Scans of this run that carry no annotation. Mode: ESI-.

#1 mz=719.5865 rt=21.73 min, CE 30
strong (>30%): 59.0128 61.9873
medium (5-30%): 699.0096 176.2079 383.8795 180.2225 206.8235 220.8736

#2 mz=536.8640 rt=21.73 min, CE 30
strong (>30%): 59.0128 507.5135
medium (5-30%): 263.9800 340.7678 406.1938 146.9655 101.1287

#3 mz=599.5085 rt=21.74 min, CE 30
strong (>30%): 91.0211 445.4094 381.1232 88.0171 80.9503 310.2953 358.3307 57.9535 118.9103

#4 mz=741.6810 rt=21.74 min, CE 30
strong (>30%): 728.5234 714.6950 558.2576 372.2572 361.7697 55.0263 131.8327 263.8415 254.1610 62.9242 100.1107

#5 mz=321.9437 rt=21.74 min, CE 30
strong (>30%): 128.0092 207.9502
medium (5-30%): 185.9680 102.9556 284.8157 281.0978 232.1366 135.0130 58.0066 53.9854

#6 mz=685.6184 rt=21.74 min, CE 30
strong (>30%): 214.5736 302.6014 214.5627 528.8041 58.1955 192.2624 101.3246 109.4859 398.0897 58.6239 119.7922
medium (5-30%): 60.6293 129.6685 65.3515 55.8902

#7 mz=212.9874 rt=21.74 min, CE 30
strong (>30%): 128.0092
weak (<5%): 168.9887 61.9873

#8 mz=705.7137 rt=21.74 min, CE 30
strong (>30%): 59.0127 210.2225 210.2350
medium (5-30%): 705.7161 675.7033 210.2417 247.2712 677.6376 91.0209 61.0484 63.0320 68.9031 184.8018 87.0076

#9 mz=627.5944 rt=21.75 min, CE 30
strong (>30%): 452.1382 330.2265 91.0212 525.9076 493.7407 261.7697 333.8505 265.8100 330.9458 383.3294

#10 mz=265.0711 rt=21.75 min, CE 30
strong (>30%): 96.9589 112.9847 129.0125 128.0092 61.9872
medium (5-30%): 129.0072 122.0584

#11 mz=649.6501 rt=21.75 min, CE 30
strong (>30%): 59.0128 649.6555
medium (5-30%): 91.0211 145.9003 397.4715 591.8086 471.0638 165.8192 173.7978

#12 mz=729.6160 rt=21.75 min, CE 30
strong (>30%): 615.0544 501.2280 699.6459 506.8698 52.9635

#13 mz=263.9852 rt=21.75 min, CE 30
strong (>30%): 128.0092
medium (5-30%): 61.9873
weak (<5%): 195.9973

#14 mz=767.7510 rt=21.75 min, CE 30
strong (>30%): 210.2270
medium (5-30%): 162.1771 213.9127 586.4416 162.1236 131.0178

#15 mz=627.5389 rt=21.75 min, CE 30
strong (>30%): 91.0211 417.6613 93.0004 297.3342 377.2115 124.9853 66.9464 51.0674 52.9072 65.9356 114.1396 98.1285

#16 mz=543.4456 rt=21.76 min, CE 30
strong (>30%): 277.7288 137.0268 61.0603 471.1925 226.0466

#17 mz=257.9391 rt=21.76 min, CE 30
strong (>30%): 257.9390
medium (5-30%): 128.0093
weak (<5%): 171.9556 145.9410 121.0414 193.0938 68.0370

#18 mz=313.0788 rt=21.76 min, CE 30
strong (>30%): 91.0210 280.9169
medium (5-30%): 59.0128 148.9639 172.7910 81.8901 179.8022

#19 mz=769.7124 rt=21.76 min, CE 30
strong (>30%): 487.1451 700.4828 296.7836 739.0052

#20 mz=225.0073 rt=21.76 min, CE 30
strong (>30%): 225.0073
medium (5-30%): 208.9756 140.0093 157.0498 192.9493
weak (<5%): 159.9525 185.2053

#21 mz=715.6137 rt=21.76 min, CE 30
strong (>30%): 287.7887 287.7682 579.5687 683.4734 304.2535 386.1123 80.8840 147.1308 111.9645 471.1416 428.1371 366.2438 75.0268 103.9206 440.9653 282.0056 218.0222

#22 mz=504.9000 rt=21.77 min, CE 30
strong (>30%): 210.6905 302.6000
medium (5-30%): 71.1667 278.5858 139.2443 259.8925 90.3716 298.6420 78.8739 270.3478 457.2442 110.5519 68.6060 112.2760 72.4123 154.3093

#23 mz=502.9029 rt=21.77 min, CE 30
strong (>30%): 210.3564 210.3436 302.6049
medium (5-30%): 110.6612 118.5887 89.4267 340.7313 165.4595 140.4940 105.3018 68.8381 80.6768

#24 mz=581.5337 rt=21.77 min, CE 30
strong (>30%): 91.0210 565.5029
medium (5-30%): 59.0129 162.1281 74.9897 93.0004 61.9872 160.9289 93.1150 300.1548 99.0507 99.9264

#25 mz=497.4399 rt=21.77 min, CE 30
strong (>30%): 481.4084 91.0210
medium (5-30%): 59.0127 420.3089 328.7292 103.9691 391.8811 316.8101 73.0774 454.0598 143.8623 80.0474

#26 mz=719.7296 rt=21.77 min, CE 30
strong (>30%): 59.0127 719.7284 112.9847
medium (5-30%): 632.7248 136.0774 175.9524 378.0233 62.8961 370.2539 302.7903 321.1187 154.9512 61.0007 135.1039 50.0519

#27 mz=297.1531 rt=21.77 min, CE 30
strong (>30%): 297.1529
medium (5-30%): 211.0101
weak (<5%): 210.9979 92.9269 229.1803 228.9653 183.0123 158.1193 190.2013 234.8869 201.2201 198.8738 229.8503

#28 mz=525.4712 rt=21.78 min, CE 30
strong (>30%): 91.0210 509.4396
medium (5-30%): 74.9896 59.0127 75.0077 226.2643 102.0334 255.8204 76.0681

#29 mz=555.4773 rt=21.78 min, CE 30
strong (>30%): 93.0167 91.0211 463.4523
medium (5-30%): 535.4900 133.0677 206.0151 195.8365 508.2650 162.0666 181.8684 90.0141

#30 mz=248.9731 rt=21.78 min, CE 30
strong (>30%): 248.9731
medium (5-30%): 112.9846
weak (<5%): 154.9728 213.0948

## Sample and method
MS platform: Thermo Q Exactive HF-X Orbitrap
This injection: run type: pooled QC; method: reversed phase C30, polarity switching; sample source: Plasma VLDL Fraction; sec fraction: QC Pool; chromatography: Reversed phase; Thermo Accucore C30 (150 x 2.1 mm, 2.6 µm); material: Blood (plasma)
Project: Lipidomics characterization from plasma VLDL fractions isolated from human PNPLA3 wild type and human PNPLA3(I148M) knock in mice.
